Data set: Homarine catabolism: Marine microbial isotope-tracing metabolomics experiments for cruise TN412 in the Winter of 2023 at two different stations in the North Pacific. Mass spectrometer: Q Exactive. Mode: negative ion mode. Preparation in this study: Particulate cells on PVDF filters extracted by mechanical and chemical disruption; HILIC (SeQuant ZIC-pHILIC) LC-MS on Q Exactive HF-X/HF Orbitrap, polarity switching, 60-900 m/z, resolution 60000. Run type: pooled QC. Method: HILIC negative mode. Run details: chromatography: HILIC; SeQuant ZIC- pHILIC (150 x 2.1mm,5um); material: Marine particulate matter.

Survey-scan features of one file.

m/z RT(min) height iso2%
180.957 24.82 1.2e6 -
114.019 24.82 5.7e5 -
81.045 24.84 6.9e5 -
85.003 24.84 6.0e5 -
111.055 24.84 4.6e5 -
72.008 24.84 4.4e5 -
246.930 24.85 9.0e5 -
123.019 24.88 6.4e5 -
124.051 24.88 6.0e5 -
136.051 24.90 1.5e6 -
111.019 24.90 1.1e6 -
113.035 24.90 8.3e5 -
132.056 24.90 7.8e5 -
80.964 24.90 5.6e5 -
61.001 24.90 4.5e5 -
303.903 24.91 8.2e5 -
312.902 24.91 5.3e5 -
162.959 24.94 3.7e7 -
228.932 24.94 3.3e7 2
400.868 24.94 2.3e7 -
294.904 24.94 1.9e7 -
334.896 24.94 1.8e7 2
122.966 24.94 1.5e7 -
188.939 24.94 1.5e7 -
100.984 24.94 9.5e6 -
347.886 24.94 9.2e6 -
367.882 24.94 7.8e6 -
268.925 24.94 7.6e6 -
440.861 24.94 7.0e6 -
166.957 24.94 6.4e6 -
612.797 24.94 4.6e6 -
506.832 24.94 4.0e6 -
144.975 24.94 3.2e6 -
184.967 24.94 3.0e6 -
140.977 24.94 2.9e6 -
546.825 24.94 2.6e6 -
206.950 24.94 2.6e6 -
96.987 24.94 2.4e6 -
65.013 24.94 2.1e6 -
312.914 24.94 2.0e6 -
272.922 24.94 1.6e6 -
824.725 24.94 1.5e6 -
559.815 24.94 1.4e6 -
86.024 24.94 1.3e6 -
314.900 24.94 1.2e6 -
82.029 24.94 1.2e6 -
202.952 24.94 1.1e6 -
336.889 24.94 1.1e6 -
96.008 24.94 1.0e6 -
356.885 24.94 9.6e5 -
119.024 24.94 8.8e5 -
484.852 24.94 8.4e5 -
69.008 24.94 8.2e5 -
80.011 24.94 7.9e5 -
579.809 24.94 7.9e5 -
137.035 24.94 7.8e5 -
113.035 24.94 7.8e5 -
150.030 24.94 7.6e5 -
453.850 24.94 7.5e5 -
348.388 24.94 6.7e5 -
409.867 24.94 6.6e5 -
389.871 24.94 6.5e5 -
105.045 24.94 6.4e5 -
462.850 24.94 5.4e5 -
120.019 24.94 4.9e5 -
526.828 24.94 4.9e5 -
110.024 24.94 4.9e5 -
442.852 24.94 4.9e5 -
250.920 24.94 4.6e5 -
118.040 24.94 4.6e5 -
418.866 24.94 4.4e5 -
601.802 24.94 4.4e5 -
84.008 24.94 4.3e5 -
665.780 24.96 1.1e6 -
718.761 24.96 1.1e6 -
685.775 24.96 8.0e5 -
495.835 24.96 6.2e5 -
654.786 24.96 5.4e5 -
